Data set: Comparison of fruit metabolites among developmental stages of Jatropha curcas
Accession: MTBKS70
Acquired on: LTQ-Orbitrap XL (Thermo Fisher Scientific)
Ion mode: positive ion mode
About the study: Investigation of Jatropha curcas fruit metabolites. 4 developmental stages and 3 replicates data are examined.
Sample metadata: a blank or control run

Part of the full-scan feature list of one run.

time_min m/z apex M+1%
47.99 468.317 1.7e4 -
47.99 727.534 1.7e4 -
48.02 321.240 2.3e4 -
48.05 378.027 2.7e4 -
48.05 376.029 1.7e4 -
48.08 546.400 2.2e4 -
48.17 298.274 1.8e4 -
48.20 352.303 3.2e4 -
48.20 737.510 2.0e4 -
48.20 822.409 1.9e4 -
48.23 707.542 3.8e4 -
48.23 272.258 3.4e4 -
48.23 1105.668 2.7e4 -
48.23 370.314 2.6e4 -
48.23 733.558 2.3e4 -
48.23 537.149 2.0e4 -
48.23 502.374 1.7e4 -
48.26 702.214 7.0e4 49
48.26 327.262 5.2e4 24
48.26 328.284 3.9e4 -
48.26 673.562 3.6e4 -
48.26 659.583 3.5e4 50
48.26 305.211 3.0e4 -
48.26 342.300 2.8e4 37
48.26 341.287 2.2e4 -
48.26 953.864 2.2e4 96
48.26 1114.881 2.1e4 -
48.26 347.289 2.1e4 -
48.26 639.536 1.7e4 -
48.29 667.177 1.7e4 -
48.29 198.932 1.7e4 -
48.32 335.198 5.6e4 -
48.35 369.125 2.5e4 -
48.35 225.221 1.9e4 -
48.41 674.566 1.7e4 -
48.44 399.254 4.4e4 -
48.44 327.265 4.1e4 -
48.44 387.312 2.3e4 -
48.44 364.255 2.0e4 -
48.44 394.298 1.8e4 -
48.47 814.623 1.8e4 -
48.47 983.054 1.7e4 -
48.50 711.494 3.9e4 -
48.50 235.169 2.3e4 -
48.50 329.251 2.0e4 -
48.50 235.191 1.9e4 -
48.50 327.252 1.9e4 -
48.53 299.258 5.4e4 24
48.53 642.576 3.8e4 -
48.53 1080.885 2.0e4 -
48.53 413.212 1.7e4 -
48.53 810.885 1.6e4 -
48.56 378.044 3.9e4 -
48.56 415.449 3.7e4 -
48.56 337.235 1.6e4 -
48.65 392.288 2.3e4 -
48.65 443.240 1.7e4 -
48.68 1361.764 1.9e4 -
48.71 706.539 7.1e4 -
48.71 711.539 2.5e4 -
48.71 712.498 2.1e4 -
48.71 1203.715 1.8e4 -
48.74 403.233 5.3e4 -
48.74 685.478 3.2e4 -
48.74 425.215 3.0e4 -
48.74 378.024 2.5e4 -
48.74 609.258 2.5e4 -
48.74 415.699 2.0e4 -
48.77 1055.771 1.8e4 -
48.80 327.264 6.8e4 -
48.80 327.263 6.4e4 -
48.80 376.047 3.3e4 -
48.80 535.271 3.0e4 -
48.80 376.027 2.6e4 -
48.80 810.444 2.0e4 -
48.83 570.827 3.0e4 -
48.83 644.707 2.4e4 -
48.83 369.125 1.9e4 -
48.83 680.552 1.8e4 -
48.91 327.252 1.9e4 -
48.91 642.556 1.7e4 -
48.94 655.531 2.9e4 -
48.94 706.584 2.0e4 46
48.94 220.618 1.8e4 -
48.97 363.312 4.9e4 -
48.97 679.549 4.3e4 -
48.97 671.546 3.2e4 -
48.97 688.573 3.1e4 -
48.97 1080.863 1.9e4 -
49.00 330.272 4.6e4 -
49.00 1080.553 2.8e4 -
49.06 282.251 2.9e4 -
49.06 235.170 2.4e4 -
49.09 369.318 3.0e4 35
49.09 1094.722 2.3e4 -
49.09 676.601 1.7e4 -
49.09 953.557 1.7e4 -
49.09 1279.109 1.6e4 -
49.09 982.553 1.6e4 -
49.12 386.309 5.4e4 -
